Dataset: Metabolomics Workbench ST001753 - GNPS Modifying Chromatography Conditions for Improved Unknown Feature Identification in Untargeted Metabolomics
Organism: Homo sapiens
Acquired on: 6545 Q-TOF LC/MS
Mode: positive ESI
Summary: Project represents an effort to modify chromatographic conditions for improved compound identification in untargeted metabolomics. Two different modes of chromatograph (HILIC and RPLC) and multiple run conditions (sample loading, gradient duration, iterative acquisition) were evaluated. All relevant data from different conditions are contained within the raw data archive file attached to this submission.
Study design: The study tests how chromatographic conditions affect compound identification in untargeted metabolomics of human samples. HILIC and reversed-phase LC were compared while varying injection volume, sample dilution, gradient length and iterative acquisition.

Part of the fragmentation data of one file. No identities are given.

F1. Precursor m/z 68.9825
intense (over 30%): 42.034
moderate (10 to 30%): 55.933

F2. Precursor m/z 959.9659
intense (over 30%): 959.964
moderate (10 to 30%): 828.641
faint (up to 10%): 429.185 / 828.730

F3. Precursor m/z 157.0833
intense (over 30%): 53.939 / 96.937
moderate (10 to 30%): 51.939 / 52.947 / 55.057 / 55.934 / 56.943 / 67.934 / 72.987 / 83.931 / 94.064
faint (up to 10%): 69.932 / 96.981 / 115.938

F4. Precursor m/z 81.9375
intense (over 30%): 67.041 / 68.452
faint (up to 10%): 68.281 / 68.476

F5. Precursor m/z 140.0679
intense (over 30%): 54.947
moderate (10 to 30%): 51.940 / 57.934 / 83.931 / 96.077 / 98.893
faint (up to 10%): 52.998 / 67.935 / 121.954

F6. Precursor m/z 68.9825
intense (over 30%): 40.988 / 55.747
moderate (10 to 30%): 42.128 / 42.333

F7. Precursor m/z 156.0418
intense (over 30%): 52.940 / 56.050 / 69.071 / 70.956 / 82.943 / 83.928 / 86.062
moderate (10 to 30%): 95.058

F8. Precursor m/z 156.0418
intense (over 30%): 52.940 / 53.948 / 67.935 / 70.064 / 112.035 / 120.953 / 153.990
moderate (10 to 30%): 70.939 / 70.959 / 156.041
faint (up to 10%): 53.972 / 67.957

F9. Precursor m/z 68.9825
intense (over 30%): 42.034 / 65.964
faint (up to 10%): 43.253

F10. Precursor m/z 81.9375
intense (over 30%): 40.988 / 49.946 / 79.055
moderate (10 to 30%): 40.039 / 67.040

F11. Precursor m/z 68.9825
intense (over 30%): 40.027 / 49.987
faint (up to 10%): 42.143 / 68.984

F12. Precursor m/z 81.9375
intense (over 30%): 49.988 / 53.939 / 55.935

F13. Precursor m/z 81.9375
intense (over 30%): 55.055 / 77.037

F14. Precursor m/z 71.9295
intense (over 30%): 42.034 / 44.050 / 57.057 / 71.929
moderate (10 to 30%): 53.937 / 55.053 / 55.957
faint (up to 10%): 44.093 / 55.934 / 70.067

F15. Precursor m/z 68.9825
intense (over 30%): 41.039 / 42.034

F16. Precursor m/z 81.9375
intense (over 30%): 49.989 / 65.039 / 67.041
moderate (10 to 30%): 55.055
faint (up to 10%): 50.023 / 67.069

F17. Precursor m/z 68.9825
intense (over 30%): 40.494 / 41.038 / 42.034
moderate (10 to 30%): 55.934 / 65.965

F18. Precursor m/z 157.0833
intense (over 30%): 52.948 / 83.929 / 111.008
moderate (10 to 30%): 56.942 / 56.963 / 92.967 / 96.937 / 96.997 / 138.951
faint (up to 10%): 51.938 / 52.975 / 124.890

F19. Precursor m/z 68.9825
intense (over 30%): 40.495 / 42.035 / 65.966
faint (up to 10%): 40.519 / 42.177

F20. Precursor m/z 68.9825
intense (over 30%): 55.934

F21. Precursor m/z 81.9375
intense (over 30%): 40.987 / 66.045
moderate (10 to 30%): 55.934
faint (up to 10%): 54.947

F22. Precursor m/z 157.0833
intense (over 30%): 41.039 / 51.940 / 52.948 / 53.948 / 72.986 / 83.928 / 96.937 / 100.955 / 111.953 / 112.965 / 138.952
moderate (10 to 30%): 49.913 / 56.964 / 124.957
faint (up to 10%): 83.962 / 96.976 / 109.912 / 113.003

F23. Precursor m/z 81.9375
intense (over 30%): 41.037 / 42.035

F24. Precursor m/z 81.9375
intense (over 30%): 41.026 / 46.509
faint (up to 10%): 41.052 / 41.160

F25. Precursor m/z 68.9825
intense (over 30%): 40.493 / 42.035 / 65.965
moderate (10 to 30%): 40.988
faint (up to 10%): 42.055 / 65.988

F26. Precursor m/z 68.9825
intense (over 30%): 40.988 / 41.039 / 42.033 / 49.081 / 52.940
moderate (10 to 30%): 41.015
